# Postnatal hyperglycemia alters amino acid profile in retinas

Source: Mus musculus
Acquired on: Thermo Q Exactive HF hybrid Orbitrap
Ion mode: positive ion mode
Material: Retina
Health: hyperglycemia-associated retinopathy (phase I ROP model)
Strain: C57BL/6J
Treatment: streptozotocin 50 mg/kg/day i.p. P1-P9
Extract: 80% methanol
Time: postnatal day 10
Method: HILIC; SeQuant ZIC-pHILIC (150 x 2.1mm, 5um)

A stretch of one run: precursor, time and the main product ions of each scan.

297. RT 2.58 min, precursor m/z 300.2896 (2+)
|mz|relative abundance (%)|
|---|---|
|57.071|9.4|
|62.061|100.0|
|193.138|4.2|
|217.024|4.4|
|283.263|13.5|
|300.290|57.3|

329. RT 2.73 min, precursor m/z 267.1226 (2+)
|mz|relative abundance (%)|
|---|---|
|57.034|17.2|
|61.029|15.6|
|69.034|61.4|
|83.050|11.8|
|85.029|17.2|
|91.040|15.7|
|91.055|19.8|
|93.070|27.1|
|111.045|11.7|
|119.050|34.8|
|121.065|100.0|
|129.055|18.1|
|147.065|18.6|
|174.128|98.7|

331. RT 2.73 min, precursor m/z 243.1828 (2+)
|mz|relative abundance (%)|
|---|---|
|55.055|12.7|
|62.061|14.0|
|81.071|32.9|
|83.086|16.4|
|84.082|19.6|
|85.065|12.4|
|100.112|39.7|
|102.092|95.6|
|123.117|33.1|
|193.139|69.0|
|213.437|42.3|
|243.181|100.0|
|302.196|44.8|
|345.238|15.0|

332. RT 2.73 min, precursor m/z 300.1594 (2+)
|mz|relative abundance (%)|
|---|---|
|57.071|8.7|
|62.061|91.7|
|65.039|5.1|
|88.076|54.9|
|91.055|39.0|
|119.049|23.5|
|152.062|4.5|
|213.091|87.4|
|283.263|14.1|
|300.160|100.0|

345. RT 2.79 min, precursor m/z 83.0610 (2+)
|mz|relative abundance (%)|
|---|---|
|53.366|33.8|
|55.055|79.2|
|77.524|33.3|
|83.061|100.0|

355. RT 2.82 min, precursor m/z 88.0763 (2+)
|mz|relative abundance (%)|
|---|---|
|59.991|2.5|
|68.050|1.8|
|70.066|37.4|
|72.999|4.2|
|88.076|100.0|

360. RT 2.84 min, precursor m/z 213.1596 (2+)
|mz|relative abundance (%)|
|---|---|
|55.055|8.7|
|70.066|12.8|
|83.086|4.6|
|88.076|100.0|
|114.055|4.4|
|131.082|6.7|
|213.160|72.5|

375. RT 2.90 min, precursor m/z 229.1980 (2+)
|mz|relative abundance (%)|
|---|---|
|55.055|10.6|
|70.066|8.3|
|83.086|9.3|
|86.007|11.4|
|88.076|100.0|
|130.032|21.0|

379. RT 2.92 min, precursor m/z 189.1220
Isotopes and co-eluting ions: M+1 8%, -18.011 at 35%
|mz|relative abundance (%)|
|---|---|
|55.055|22.6|
|83.086|18.6|
|88.022|7.5|
|89.026|5.2|
|90.018|100.0|
|100.113|4.6|
|107.044|5.1|
|153.070|11.5|
|154.077|12.4|
|189.121|65.5|

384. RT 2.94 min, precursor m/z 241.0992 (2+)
|mz|relative abundance (%)|
|---|---|
|55.055|18.9|
|59.991|4.1|
|77.018|7.0|
|83.086|15.2|
|100.113|58.0|
|127.013|34.4|
|128.016|38.4|
|166.032|4.2|
|181.059|3.2|
|182.063|19.7|
|209.054|3.6|
|210.058|31.9|
|223.089|35.5|
|241.100|100.0|

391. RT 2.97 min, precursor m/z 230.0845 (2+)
|mz|relative abundance (%)|
|---|---|
|55.055|10.6|
|56.058|5.1|
|70.066|8.6|
|71.069|4.1|
|83.086|6.8|
|84.090|6.4|
|86.007|10.2|
|88.076|100.0|
|89.080|49.5|
|121.089|12.8|
|130.032|15.3|
|131.036|12.6|
|230.085|25.6|

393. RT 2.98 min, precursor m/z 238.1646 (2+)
|mz|relative abundance (%)|
|---|---|
|67.055|4.5|
|125.016|100.0|
|128.062|6.6|
|129.070|4.2|
|152.026|5.7|
|163.031|6.7|
|179.062|28.1|
|207.057|44.0|
|220.089|44.8|

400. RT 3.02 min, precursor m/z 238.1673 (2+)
|mz|relative abundance (%)|
|---|---|
|67.055|4.2|
|125.016|100.0|
|128.062|5.3|
|152.026|5.3|
|163.031|6.7|
|179.062|30.5|
|207.057|50.9|
|220.089|50.7|

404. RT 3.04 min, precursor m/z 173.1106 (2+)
|mz|relative abundance (%)|
|---|---|
|55.055|23.2|
|59.991|2.6|
|74.007|21.0|
|83.086|18.9|
|91.033|16.3|
|100.113|30.7|
|142.068|2.4|
|173.111|100.0|

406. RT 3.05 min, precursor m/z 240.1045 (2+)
|mz|relative abundance (%)|
|---|---|
|67.055|4.1|
|127.013|100.0|
|128.062|6.2|
|129.070|4.3|
|154.023|5.5|
|165.028|6.8|
|181.059|28.6|
|209.054|42.9|
|222.086|44.0|

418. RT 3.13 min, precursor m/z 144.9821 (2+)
|mz|relative abundance (%)|
|---|---|
|62.930|58.8|
|88.022|22.4|
|121.966|100.0|
|144.982|12.6|

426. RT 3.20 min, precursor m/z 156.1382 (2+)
|mz|relative abundance (%)|
|---|---|
|58.066|100.0|
|83.050|6.5|
|156.138|26.4|

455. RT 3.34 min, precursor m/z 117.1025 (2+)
|mz|relative abundance (%)|
|---|---|
|72.045|44.6|
|74.097|100.0|
|100.076|50.2|
|117.102|25.1|

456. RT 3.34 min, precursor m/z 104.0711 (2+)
|mz|relative abundance (%)|
|---|---|
|57.034|48.4|
|60.081|39.9|
|86.061|100.0|
|87.044|29.5|
|98.867|27.5|
|100.531|36.1|
|104.071|44.1|

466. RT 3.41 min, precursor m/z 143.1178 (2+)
|mz|relative abundance (%)|
|---|---|
|55.055|29.9|
|61.040|83.2|
|83.086|36.0|
|143.118|100.0|

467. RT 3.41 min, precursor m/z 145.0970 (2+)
|mz|relative abundance (%)|
|---|---|
|62.657|4.1|
|62.930|26.5|
|62.933|5.3|
|70.066|17.8|
|75.828|4.3|
|88.076|100.0|
|121.966|35.7|
|140.370|4.0|
|145.097|4.2|

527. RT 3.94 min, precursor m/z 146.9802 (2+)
|mz|relative abundance (%)|
|---|---|
|64.928|56.3|
|70.036|4.2|
|88.356|4.1|
|123.965|100.0|
|124.268|4.2|
|133.838|5.3|
|146.981|14.9|
|155.673|4.4|
|157.076|4.9|
|157.407|4.2|

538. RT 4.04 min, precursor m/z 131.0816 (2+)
|mz|relative abundance (%)|
|---|---|
|70.066|23.2|
|88.076|100.0|
|114.056|4.3|
|131.082|6.9|

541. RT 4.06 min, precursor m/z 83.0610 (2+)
|mz|relative abundance (%)|
|---|---|
|55.055|47.9|
|69.813|47.6|
|77.668|43.8|
|78.266|55.1|
|83.061|100.0|

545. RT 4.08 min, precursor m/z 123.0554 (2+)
|mz|relative abundance (%)|
|---|---|
|53.039|1.8|
|78.035|2.7|
|80.050|35.4|
|96.045|7.9|
|123.056|100.0|

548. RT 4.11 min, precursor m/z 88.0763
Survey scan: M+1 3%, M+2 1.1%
|mz|relative abundance (%)|
|---|---|
|56.995|2.3|
|61.815|3.2|
|62.288|2.2|
|70.066|40.7|
|79.224|2.3|
|88.076|100.0|

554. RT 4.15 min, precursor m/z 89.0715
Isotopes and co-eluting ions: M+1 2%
|mz|relative abundance (%)|
|---|---|
|72.045|100.0|
|89.072|9.5|

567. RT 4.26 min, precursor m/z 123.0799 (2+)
|mz|relative abundance (%)|
|---|---|
|53.039|4.0|
|78.035|13.0|
|80.050|100.0|
|96.045|20.0|
|106.029|5.0|

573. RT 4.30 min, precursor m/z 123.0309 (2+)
|mz|relative abundance (%)|
|---|---|
|78.035|12.2|
|80.050|100.0|
|96.045|18.7|
|106.029|4.3|

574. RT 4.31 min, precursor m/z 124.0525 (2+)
|mz|relative abundance (%)|
|---|---|
|54.043|4.5|
|79.038|8.8|
|80.050|29.2|
|81.053|100.0|
|96.045|6.9|
|97.048|23.9|
|107.033|5.7|

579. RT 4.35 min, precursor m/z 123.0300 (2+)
|mz|relative abundance (%)|
|---|---|
|78.035|13.7|
|80.050|100.0|
|96.045|18.8|
|106.029|4.7|

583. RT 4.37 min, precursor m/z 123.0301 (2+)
|mz|relative abundance (%)|
|---|---|
|78.034|13.0|
|80.050|100.0|
|96.045|18.9|
|106.029|4.6|

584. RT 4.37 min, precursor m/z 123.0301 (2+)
|mz|relative abundance (%)|
|---|---|
|78.035|13.9|
|80.050|100.0|
|96.045|20.3|
|106.029|4.7|

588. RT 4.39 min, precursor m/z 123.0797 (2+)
|mz|relative abundance (%)|
|---|---|
|78.035|13.0|
|80.050|100.0|
|96.045|19.4|
|106.029|4.7|

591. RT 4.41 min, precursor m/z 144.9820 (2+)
|mz|relative abundance (%)|
|---|---|
|62.930|61.2|
|121.967|100.0|
|144.982|11.7|

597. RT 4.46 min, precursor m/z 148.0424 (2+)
|mz|relative abundance (%)|
|---|---|
|51.290|23.2|
|53.521|20.3|
|54.715|18.2|
|58.996|100.0|
|64.750|29.6|
|85.011|62.1|
|86.991|45.0|
|98.055|18.2|
|102.038|38.3|
|105.000|22.8|
|110.806|21.6|
|131.016|32.2|
|148.042|52.2|

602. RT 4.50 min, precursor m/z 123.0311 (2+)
|mz|relative abundance (%)|
|---|---|
|78.035|12.5|
|80.050|100.0|
|96.045|20.4|
|106.029|4.8|

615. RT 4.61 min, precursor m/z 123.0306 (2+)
|mz|relative abundance (%)|
|---|---|
|78.035|13.2|
|80.050|100.0|
|96.045|18.9|
|106.029|5.0|

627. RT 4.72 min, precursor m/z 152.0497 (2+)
|mz|relative abundance (%)|
|---|---|
|58.029|11.6|
|58.996|7.9|
|61.003|100.0|
|79.026|20.0|
|87.018|65.9|
|90.001|36.8|
|105.041|47.4|
|108.011|36.0|
|134.026|60.9|
|152.050|65.6|

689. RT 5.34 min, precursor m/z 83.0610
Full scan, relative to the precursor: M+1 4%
|mz|relative abundance (%)|
|---|---|
|77.251|34.9|
|83.061|100.0|

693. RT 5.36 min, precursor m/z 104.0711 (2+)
|mz|relative abundance (%)|
|---|---|
|51.307|24.4|
|57.034|41.3|
|58.066|31.5|
|66.330|30.9|
|69.812|31.6|
|71.530|29.0|
|86.061|100.0|
|88.355|30.3|
|88.863|31.0|
|94.923|28.5|
|100.533|38.2|
|104.071|35.5|
|110.686|35.1|

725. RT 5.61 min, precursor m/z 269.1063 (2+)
|mz|relative abundance (%)|
|---|---|
|136.062|100.0|
|137.066|83.9|
|269.107|56.0|

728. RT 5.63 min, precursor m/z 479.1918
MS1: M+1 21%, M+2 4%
|mz|relative abundance (%)|
|---|---|
|72.081|4.9|
|212.095|100.0|

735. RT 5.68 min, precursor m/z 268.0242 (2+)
|mz|relative abundance (%)|
|---|---|
|119.035|4.3|
|136.062|100.0|

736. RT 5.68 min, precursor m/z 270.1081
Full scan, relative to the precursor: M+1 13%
|mz|relative abundance (%)|
|---|---|
|136.062|100.0|
|137.066|28.7|
|138.061|4.7|
|138.069|7.9|
|270.109|40.8|

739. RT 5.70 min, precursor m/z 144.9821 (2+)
|mz|relative abundance (%)|
|---|---|
|62.930|55.1|
|121.966|100.0|
|144.982|10.0|

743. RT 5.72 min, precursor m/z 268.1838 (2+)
|mz|relative abundance (%)|
|---|---|
|119.035|4.2|
|136.062|100.0|

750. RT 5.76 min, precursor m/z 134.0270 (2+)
|mz|relative abundance (%)|
|---|---|
|58.996|13.2|
|86.990|4.6|
|88.022|100.0|
|134.027|16.9|

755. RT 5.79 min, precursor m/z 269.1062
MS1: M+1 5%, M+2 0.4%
|mz|relative abundance (%)|
|---|---|
|119.035|4.2|
|136.062|100.0|
|137.066|81.6|
|269.107|55.5|

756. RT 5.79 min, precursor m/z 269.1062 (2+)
|mz|relative abundance (%)|
|---|---|
|119.035|4.2|
|136.062|100.0|
|137.066|84.4|
|269.106|55.0|

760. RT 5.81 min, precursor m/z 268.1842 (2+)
|mz|relative abundance (%)|
|---|---|
|119.036|4.8|
|136.062|100.0|

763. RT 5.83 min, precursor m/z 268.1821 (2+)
|mz|relative abundance (%)|
|---|---|
|119.036|4.4|
|136.062|100.0|

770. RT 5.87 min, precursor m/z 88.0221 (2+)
|mz|relative abundance (%)|
|---|---|
|52.812|2.2|
|56.548|2.3|
|58.996|40.2|
|61.011|13.5|
|70.066|6.4|
|88.022|100.0|
|108.686|1.9|

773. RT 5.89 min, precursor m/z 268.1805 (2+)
|mz|relative abundance (%)|
|---|---|
|119.036|4.3|
|136.062|100.0|

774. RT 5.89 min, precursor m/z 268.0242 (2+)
|mz|relative abundance (%)|
|---|---|
|136.062|100.0|

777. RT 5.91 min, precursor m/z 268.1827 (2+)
|mz|relative abundance (%)|
|---|---|
|136.062|100.0|

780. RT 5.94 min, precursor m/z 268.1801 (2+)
|mz|relative abundance (%)|
|---|---|
|136.062|100.0|

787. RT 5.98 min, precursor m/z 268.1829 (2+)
|mz|relative abundance (%)|
|---|---|
|119.036|4.0|
|136.062|100.0|

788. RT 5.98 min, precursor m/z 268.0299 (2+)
|mz|relative abundance (%)|
|---|---|
|136.062|100.0|

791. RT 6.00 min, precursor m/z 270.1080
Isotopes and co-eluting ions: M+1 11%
|mz|relative abundance (%)|
|---|---|
|119.035|4.1|
|136.062|100.0|
|137.066|29.7|
|138.069|8.7|
|270.109|40.4|
